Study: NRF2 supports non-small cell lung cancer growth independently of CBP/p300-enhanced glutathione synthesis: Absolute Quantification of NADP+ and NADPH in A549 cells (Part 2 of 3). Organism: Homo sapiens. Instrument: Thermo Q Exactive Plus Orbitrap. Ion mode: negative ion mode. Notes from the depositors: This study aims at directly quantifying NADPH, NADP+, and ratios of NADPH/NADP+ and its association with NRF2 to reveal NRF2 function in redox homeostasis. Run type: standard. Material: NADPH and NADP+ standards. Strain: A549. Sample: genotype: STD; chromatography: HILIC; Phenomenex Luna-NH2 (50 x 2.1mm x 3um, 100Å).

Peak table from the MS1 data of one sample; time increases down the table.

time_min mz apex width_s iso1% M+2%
7.81 117.020 5.7e4 10 - -
7.81 60.020 4.1e4 2 - -
7.81 172.966 6.6e4 5 - -
7.83 61.021 6.1e4 1 - -
7.83 61.988 9.4e5 2 - -
7.83 132.982 4.4e5 3 - -
7.83 76.970 2.9e5 2 - -
7.83 141.012 2.9e5 8 15 -
7.83 376.997 3.4e4 9 - -
7.84 175.043 9.3e5 4 - -
7.84 61.021 6.8e4 1 - -
7.84 232.967 2.8e4 68 - -
7.85 96.978 3.3e4 8 - -
7.85 142.020 1.6e6 3 19 -
7.85 378.985 6.4e4 346 - -
7.85 141.028 4.0e4 18 - -
7.85 141.001 3.7e4 5 - -
7.86 141.006 3.4e4 7 - -
7.87 156.944 1.0e6 1 - -
7.87 73.030 4.3e5 2 - -
7.88 99.007 1.9e5 5 - -
7.89 94.981 1.1e6 6 - -
7.89 61.988 9.7e5 3 - -
7.89 73.030 4.1e5 1 - -
7.89 172.966 6.9e4 6 - -
7.90 141.012 3.1e5 9 - -
7.90 141.031 3.9e4 6 - -
7.90 217.033 3.0e4 8 - -
7.91 132.982 4.4e5 4 - -
7.92 156.944 1.1e6 4 - -
7.93 141.012 2.8e5 9 - -
7.94 73.030 3.9e5 3 - -
7.94 172.951 7.4e4 9 - -
7.95 132.982 4.4e5 4 - -
7.96 172.951 7.5e4 7 - -
7.97 61.988 1.1e6 5 - -
7.97 143.021 3.3e5 9 - -
7.97 172.966 6.5e4 4 - -
7.97 94.981 1.1e6 4 - -
7.97 156.944 1.0e6 4 - -
7.97 73.030 4.2e5 2 - -
7.97 76.970 3.0e5 5 - -
7.97 141.023 2.6e5 90 - -
7.99 299.013 2.8e4 2 - -
8.00 132.982 4.6e5 2 - -
8.02 141.012 2.8e5 7 - -
8.02 216.983 3.7e4 14 - -
8.03 142.020 1.6e6 3 - -
8.03 132.982 4.3e5 2 3 -
8.03 76.970 3.2e5 1 - -
8.03 60.020 3.7e4 3 - -
8.05 216.981 4.5e4 3 - -
8.05 202.030 3.3e4 3 - -
8.06 94.981 1.1e6 6 - -
8.06 61.988 9.6e5 3 - -
8.06 76.970 3.2e5 3 - -
8.07 156.944 1.0e6 3 - -
8.07 132.982 4.5e5 5 - -
8.07 141.012 2.8e5 8 - -
8.08 141.012 3.2e5 13 - -
8.08 154.942 1.2e5 9 - -
8.08 172.950 7.2e4 7 - -
8.08 73.030 4.1e5 3 - -
8.10 172.950 6.0e4 2 - -
8.11 156.944 9.0e5 2 - -
8.12 73.030 3.8e5 3 - -
8.13 172.966 6.5e4 14 - -
8.14 94.981 1.1e6 4 - -
8.14 76.970 3.3e5 1 - -
8.15 155.947 1.5e6 2 - -
8.15 61.988 9.6e5 4 - -
8.15 157.036 3.4e4 44 - -
8.15 76.970 3.0e5 1 - -
8.17 60.020 4.5e4 1 - -
8.17 217.033 2.9e4 6 - -
8.18 156.944 1.1e6 6 - -
8.18 175.043 1.0e6 24 - -
8.18 359.015 7.5e4 342 - -
8.18 173.962 3.3e4 7 - -
8.19 73.030 4.1e5 5 - -
8.20 216.983 5.3e4 6 - -
8.20 217.026 3.7e4 2 - -
8.22 156.944 1.0e6 2 - -
8.23 73.030 4.0e5 1 - -
8.23 76.970 2.7e5 2 - -
8.24 141.013 2.9e5 2 - -
8.25 172.966 6.5e4 6 - -
8.26 216.982 3.1e4 4 - -
8.27 112.986 1.2e5 106 - -
8.28 94.981 1.1e6 5 - -
8.28 175.043 9.9e5 6 - -
8.28 83.025 2.1e5 110 - -
8.28 172.950 8.4e4 15 - -
8.29 132.982 4.7e5 20 - -
8.29 376.045 3.5e4 2 57 -
8.30 61.988 9.9e5 10 - -
8.30 172.952 7.2e4 7 - -
8.31 76.970 3.0e5 2 - -
8.32 143.021 3.1e5 6 - -
8.33 94.981 1.0e6 3 - -
8.33 155.002 3.9e5 8 4 -
8.33 250.360 3.0e4 3 - -
8.33 60.020 4.6e4 1 - -
8.34 141.012 2.9e5 7 - -
8.35 142.020 1.6e6 2 - -
8.35 76.970 2.9e5 4 - -
8.35 73.030 4.2e5 8 - -
8.35 216.972 2.9e4 19 - -
8.36 216.982 3.9e4 9 - -
8.36 94.981 1.1e6 6 - -
8.38 156.944 9.9e5 2 - -
8.38 99.007 1.9e5 5 - -
8.38 155.947 1.5e6 3 - -
8.38 494.302 3.0e4 6 - -
8.39 141.012 2.9e5 10 - -
8.40 141.026 5.8e4 10 - -
8.40 73.030 4.3e5 10 - -
8.42 202.030 3.2e4 7 - -
8.43 143.021 3.0e5 4 - -
8.43 141.034 3.4e4 2 - -
8.43 68.996 1.3e5 78 - -
8.44 76.970 3.1e5 5 - -
8.44 61.988 1.1e6 2 - -
8.45 156.944 9.7e5 5 - -
8.46 143.021 2.9e5 4 - -
8.46 141.013 2.8e5 3 - -
8.47 61.988 9.8e5 3 - -
8.48 155.947 1.5e6 4 - -
8.48 132.982 4.3e5 2 - -
8.49 217.026 3.3e4 6 - -
8.50 172.966 6.2e4 2 - -
8.51 142.020 1.6e6 4 - -
8.53 61.988 9.3e5 1 - -
8.53 154.941 1.2e5 8 - -
8.53 141.012 2.9e5 6 - -
8.54 175.043 1.0e6 14 - -
8.54 141.012 3.3e5 11 - -
8.54 76.970 3.3e5 7 - -
8.54 143.021 2.9e5 4 - -
8.54 96.978 3.0e4 35 - -
8.55 132.982 4.5e5 5 - -
8.55 156.944 1.0e6 2 - -
8.55 217.026 3.2e4 7 - -
8.56 243.368 2.8e4 10 - -
8.56 73.030 4.2e5 2 - -
8.57 61.021 6.3e4 1 - -
8.57 216.983 3.8e4 9 - -
8.59 156.944 1.0e6 3 - -
8.59 132.982 4.6e5 1 - -
8.59 143.021 2.9e5 4 - -
8.62 94.981 1.1e6 13 - -
8.62 175.043 9.7e5 3 - -
8.62 73.030 4.1e5 3 - -
8.63 132.982 4.6e5 6 - -
8.63 155.951 3.0e4 14 - -
8.63 142.020 1.6e6 6 - -
8.64 154.941 1.3e5 14 - -
8.65 154.942 1.1e5 2 - -
8.65 196.903 2.8e4 7 - -
8.65 73.030 3.9e5 2 - -
8.65 76.970 3.1e5 2 - -
8.65 116.929 2.4e5 59 - -
8.67 155.002 3.8e5 7 - -
8.68 73.030 4.0e5 3 - -
8.68 141.013 2.7e5 6 - -
8.69 156.944 1.1e6 6 - -
8.70 217.026 3.0e4 4 - -
8.70 96.978 3.0e4 16 - -
8.71 141.030 3.0e4 4 - -
8.72 61.988 9.4e5 4 - -
8.73 156.944 1.0e6 2 - -
8.73 132.982 4.4e5 3 - -
8.73 73.030 3.7e5 2 - -
8.75 94.981 1.1e6 3 - -
8.75 73.030 3.9e5 3 - -
8.75 76.970 2.9e5 2 - -
8.75 299.013 2.7e4 3 - -
8.76 61.988 9.6e5 2 - -
8.76 155.947 1.6e6 3 - -
8.76 156.944 1.0e6 1 - -
8.77 76.970 2.8e5 2 - -
8.78 142.020 1.6e6 3 - -
8.81 141.012 3.1e5 6 - -
8.81 154.941 1.2e5 7 - -
8.81 216.980 3.0e4 9 - -
8.81 232.967 2.7e4 39 - -
8.81 155.947 1.5e6 1 - -
8.81 132.982 4.5e5 4 - -
8.82 172.966 6.8e4 13 - -
8.82 172.950 7.3e4 8 - -
8.83 94.981 1.0e6 3 - -
8.84 76.970 3.0e5 3 - -
8.84 540.002 3.0e4 7 - -
8.86 216.981 4.9e4 7 - -
8.86 299.013 3.7e4 4 - -
8.86 216.973 2.7e4 2 - -
8.88 94.981 1.2e6 4 - -
8.88 61.988 1.0e6 11 - -
8.88 175.043 1.0e6 8 - -
8.88 132.982 4.7e5 5 - -
8.88 99.007 1.9e5 3 - -
8.88 414.876 3.2e4 5 - -
8.89 76.970 3.3e5 3 - -
8.89 68.996 1.3e5 31 - -
8.89 172.966 6.6e4 6 - -
8.91 76.970 2.6e5 2 - -
8.92 132.982 4.1e5 1 - -
8.93 156.944 9.2e5 2 - -
8.94 94.981 1.1e6 3 - -
8.94 73.030 4.3e5 6 - -
8.94 141.012 2.9e5 10 - -
8.94 60.020 4.2e4 3 - -
8.95 155.947 1.5e6 6 - -
8.95 172.950 6.4e4 3 - -
8.95 112.986 8.9e4 2 - -
8.95 216.982 4.5e4 25 - -
8.97 116.929 2.2e5 17 - -
8.97 172.951 6.6e4 5 - -
8.97 243.033 4.9e4 8 - -
8.97 172.966 6.9e4 6 - -
8.98 175.043 9.4e5 2 - -
8.99 172.950 7.4e4 4 - -
9.01 94.981 1.1e6 3 - -
9.01 132.982 4.5e5 6 - -
9.01 96.978 3.5e4 22 - -
9.01 141.034 3.1e4 5 - -
9.03 73.030 4.3e5 1 - -
9.04 154.941 1.2e5 17 - -
9.05 73.030 4.1e5 3 - -
9.06 155.002 3.8e5 11 - -
9.06 143.021 3.2e5 4 - -
9.06 94.981 1.1e6 2 - -
9.06 61.988 1.0e6 10 - -
9.08 217.026 3.4e4 15 - -
9.09 156.944 1.0e6 8 - -
9.09 76.970 2.8e5 2 - -
9.09 172.966 7.0e4 11 - -
9.09 94.981 1.1e6 2 - -
9.10 143.021 3.1e5 4 - -
9.11 141.004 3.5e4 4 - -
9.11 73.030 4.3e5 4 - -
9.11 76.970 3.0e5 3 - -
9.12 202.029 2.9e4 7 - -
9.14 141.012 2.9e5 15 - -
9.14 155.947 1.5e6 2 - -
9.14 156.944 1.0e6 4 - -
9.14 61.988 1.0e6 5 - -
9.14 172.950 7.6e4 12 - -
9.16 76.970 3.0e5 2 - -
9.16 216.979 4.0e4 3 - -
9.19 76.970 3.1e5 2 - -
9.19 157.036 3.0e4 19 - -
9.19 217.030 2.8e4 7 - -
9.19 155.947 1.5e6 2 - -
9.20 141.030 4.7e4 4 - -
9.20 217.027 4.0e4 4 - -
9.21 141.013 2.8e5 4 10 -
9.22 61.988 9.8e5 1 - -
9.22 76.970 3.1e5 2 - -
9.22 216.989 1.2e5 70 - -
9.23 173.961 3.0e4 15 - -
9.24 94.981 1.1e6 2 - -
9.24 61.988 9.6e5 1 - -
9.24 73.030 4.2e5 6 - -
9.25 132.982 4.4e5 3 - -
9.25 143.021 3.0e5 6 - -
9.25 216.974 2.9e4 7 - -
9.26 175.043 1.0e6 25 - -
9.26 141.028 4.5e4 5 - -
9.26 217.023 4.3e4 13 - -
9.26 155.952 2.9e4 21 - -
9.26 172.950 6.4e4 4 - -
9.27 172.965 6.0e4 10 - -
9.28 61.988 1.0e6 6 - -
9.29 94.981 1.1e6 3 - -
9.29 76.970 3.0e5 5 - -
9.30 155.947 1.6e6 2 - -
9.30 132.982 4.8e5 3 - -
9.30 141.012 3.0e5 14 - -
9.30 216.983 4.3e4 3 - -
9.30 217.028 2.9e4 6 - -
9.31 172.952 6.7e4 2 - -
9.31 216.983 3.6e4 8 - -
9.33 154.956 8.9e4 4 - -
9.33 94.981 1.1e6 5 - -
9.33 73.030 4.5e5 5 - -
9.34 155.947 1.5e6 5 - -
9.34 143.021 2.9e5 4 - -
9.34 141.033 4.0e4 1 - -
9.34 141.000 3.3e4 5 - -
9.34 217.034 3.1e4 5 - -
9.35 132.982 4.4e5 6 - -
9.35 172.950 8.6e4 15 - -
9.35 154.958 3.1e4 13 - -
9.35 61.988 9.4e5 1 - -
9.36 141.034 3.7e4 3 - -
9.36 231.019 3.1e4 9 - -
9.37 156.944 1.0e6 4 - -
9.38 217.027 2.8e4 3 - -
9.39 155.002 4.3e5 16 - -
9.39 76.970 2.7e5 1 - -
9.39 173.961 3.1e4 12 - -
9.39 68.996 1.2e5 32 - -
9.40 94.981 1.1e6 7 - -
9.40 61.988 1.0e6 5 - -
9.40 172.966 6.5e4 13 - -
9.40 156.944 9.8e5 3 - -
9.40 141.012 3.1e5 11 - -
9.41 154.942 1.3e5 13 - -
9.41 96.978 3.4e4 25 - -
9.41 155.947 1.5e6 6 - -
9.41 76.970 2.9e5 3 - -
9.41 83.025 2.2e5 69 - -
9.41 154.942 1.0e5 3 - -
9.42 175.043 9.1e5 2 - -
9.45 172.966 5.6e4 6 - -
9.45 156.944 1.0e6 1 - -
9.45 73.030 4.5e5 7 - -
9.46 61.988 1.0e6 10 - -
9.46 76.970 3.1e5 2 - -
9.46 299.013 2.8e4 4 - -
9.51 60.020 3.9e4 4 - -
9.51 155.947 1.6e6 2 - -
9.51 76.970 3.2e5 2 - -
9.51 172.950 7.7e4 5 - -
9.51 172.952 6.9e4 3 - -
9.52 94.981 1.1e6 3 - -
9.52 132.982 4.6e5 2 - -
9.52 141.012 3.3e5 9 - -
9.52 173.962 2.7e4 4 - -
9.52 216.983 4.0e4 4 - -
9.52 217.027 3.0e4 8 - -
9.54 73.030 4.5e5 3 - -
9.54 117.020 7.0e4 105 - -
9.54 172.965 5.7e4 2 - -
9.55 132.982 4.3e5 3 - -
9.55 76.970 3.2e5 2 - -
9.55 141.023 2.6e5 48 - -
9.55 458.000 5.7e4 111 - -
9.55 155.952 2.8e4 21 - -
9.56 156.944 1.0e6 2 - -
9.57 216.971 2.9e4 6 - -
9.60 142.020 1.6e6 2 - -
9.60 156.944 1.1e6 3 - -
9.60 132.982 4.7e5 6 - -
9.60 76.970 3.0e5 1 - -
9.62 155.947 1.5e6 3 - -
9.62 175.043 1.0e6 14 - -
9.62 73.030 4.2e5 5 - -
9.62 141.012 3.0e5 6 - -
9.62 94.981 1.1e6 3 - -
9.62 155.002 4.1e5 6 - -
9.62 154.942 9.6e4 7 - -
9.62 232.913 2.7e4 2 - -
9.63 61.988 9.8e5 3 - -
9.63 141.012 3.2e5 9 - -
9.63 216.973 2.7e4 4 - -
9.64 156.944 9.3e5 2 - -
9.66 73.030 4.1e5 5 - -
9.66 76.970 3.2e5 6 - -
9.68 143.021 3.0e5 7 - -
9.68 172.950 6.0e4 1 - -
9.69 175.043 9.4e5 7 - -
9.69 172.965 6.5e4 10 - -
9.70 142.020 1.6e6 3 - -
9.70 155.947 1.5e6 4 - -
9.70 132.982 4.4e5 6 - -
9.72 76.970 2.8e5 2 - -
9.72 99.007 2.3e5 3 - -
9.72 243.033 4.4e4 3 - -
9.72 141.028 3.9e4 9 - -
9.72 299.013 2.9e4 6 - -
9.73 94.981 1.1e6 5 - -
9.73 61.988 1.0e6 13 - -
9.73 156.944 9.9e5 8 - -
9.73 99.007 1.6e5 2 - -
9.74 142.020 1.6e6 2 - -
9.75 155.947 1.5e6 2 - -
9.75 94.981 9.7e5 1 - -
9.75 73.030 4.2e5 4 - -
9.76 141.012 2.9e5 12 - -
9.77 217.034 2.8e4 9 - -
9.77 141.013 3.2e5 6 - -
9.78 76.970 2.9e5 4 - -
9.78 89.025 1.7e5 8 - -
9.78 202.030 3.4e4 3 - -
9.80 141.033 3.5e4 6 - -
9.81 73.030 4.3e5 2 - -
9.81 644.963 5.8e4 105 - -
9.81 155.947 1.5e6 2 - -
9.81 175.043 8.9e5 2 - -
9.81 172.966 6.3e4 6 - -
9.81 198.954 3.1e4 11 - -
9.82 132.982 4.6e5 5 - -
9.82 141.030 3.2e4 4 - -
9.82 217.026 2.9e4 2 - -
9.83 94.981 1.1e6 5 - -
9.83 216.982 4.5e4 10 - -
9.83 76.970 3.0e5 3 - -
9.85 73.030 4.1e5 1 - -
